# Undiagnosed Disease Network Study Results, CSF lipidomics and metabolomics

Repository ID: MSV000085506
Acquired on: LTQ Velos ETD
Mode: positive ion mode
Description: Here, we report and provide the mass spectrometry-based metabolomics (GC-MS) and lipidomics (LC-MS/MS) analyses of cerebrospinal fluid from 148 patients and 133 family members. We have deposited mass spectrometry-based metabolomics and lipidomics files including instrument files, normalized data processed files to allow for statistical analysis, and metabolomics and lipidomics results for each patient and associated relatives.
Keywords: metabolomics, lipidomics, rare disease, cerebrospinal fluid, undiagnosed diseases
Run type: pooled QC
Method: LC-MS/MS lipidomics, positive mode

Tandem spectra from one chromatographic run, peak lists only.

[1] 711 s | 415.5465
m/z | 115.031
rel. int. | 100

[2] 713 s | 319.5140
m/z | 301.278 | 109.054 | 123.091 | 137.158 | 121.106 | 149.117 | 111.138 | 221.282 | 235.226 | 219.199 | 189.178 | 203.260 | 263.259 | 177.174 | 277.276 | 231.093 | 147.049 | 133.090
rel. int. | 100 | 17 | 14 | 12 | 6 | 5 | 5 | 5 | 5 | 5 | 5 | 4 | 3 | 3 | 3 | 2 | 2 | 2

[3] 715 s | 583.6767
m/z | 525.600 | 565.216 | 523.279 | 524.653 | 566.379 | 219.227 | 453.483 | 547.485 | 564.267 | 539.230 | 411.182 | 567.686 | 495.072 | 497.916 | 498.592 | 540.250 | 509.368 | 489.048
rel. int. | 100 | 44 | 36 | 31 | 31 | 30 | 21 | 17 | 17 | 16 | 13 | 12 | 12 | 11 | 11 | 10 | 10 | 10

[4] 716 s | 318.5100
m/z | 111.147 | 95.120 | 109.103 | 167.790 | 130.086 | 190.839 | 282.708 | 215.906
rel. int. | 100 | 73 | 40 | 33 | 33 | 32 | 32 | 29

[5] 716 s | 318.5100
m/z | 301.287 | 95.009 | 109.092 | 263.275 | 137.178 | 121.139 | 249.308 | 191.233 | 179.148 | 156.968 | 235.062 | 189.244 | 215.005 | 233.179 | 203.258 | 231.208 | 207.165 | 141.094
rel. int. | 100 | 64 | 22 | 21 | 14 | 12 | 12 | 10 | 8 | 8 | 7 | 5 | 5 | 5 | 5 | 5 | 4 | 4

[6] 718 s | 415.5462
m/z | 115.049
rel. int. | 100

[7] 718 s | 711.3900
m/z | 653.395 | 693.578 | 651.222 | 626.237 | 692.792 | 505.224 | 667.361 | 313.271 | 676.377 | 623.476 | 622.623 | 569.389 | 459.335
rel. int. | 100 | 6 | 5 | 4 | 4 | 3 | 3 | 3 | 2 | 2 | 2 | 2 | 2

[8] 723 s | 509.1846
m/z | 453.088 | 223.029 | 279.100 | 397.048
rel. int. | 100 | 13 | 8 | 5

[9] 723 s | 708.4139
m/z | 621.344 | 622.564 | 649.884 | 688.553 | 647.609 | 623.438 | 392.411 | 281.254 | 645.451 | 690.518 | 436.032 | 359.424 | 662.519 | 676.688 | 578.258 | 343.284 | 413.380 | 627.521
rel. int. | 100 | 82 | 19 | 16 | 15 | 12 | 12 | 10 | 9 | 8 | 8 | 8 | 7 | 7 | 7 | 7 | 6 | 6

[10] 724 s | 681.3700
m/z | 622.397 | 621.261 | 625.190 | 673.098 | 639.526 | 339.183 | 583.354 | 623.433 | 379.338 | 391.197 | 617.673 | 462.147
rel. int. | 100 | 29 | 6 | 6 | 3 | 3 | 2 | 2 | 2 | 2 | 2 | 2

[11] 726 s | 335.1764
m/z | 279.127 | 243.180 | 271.244 | 223.059 | 277.109 | 281.136 | 215.207 | 213.183 | 205.097 | 305.189 | 283.285 | 231.231 | 249.207 | 193.137
rel. int. | 100 | 42 | 40 | 22 | 8 | 7 | 7 | 6 | 4 | 4 | 3 | 2 | 2 | 2

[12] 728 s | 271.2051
m/z | 215.153 | 159.121 | 213.129 | 243.288 | 173.178 | 187.206
rel. int. | 100 | 38 | 4 | 3 | 3 | 2
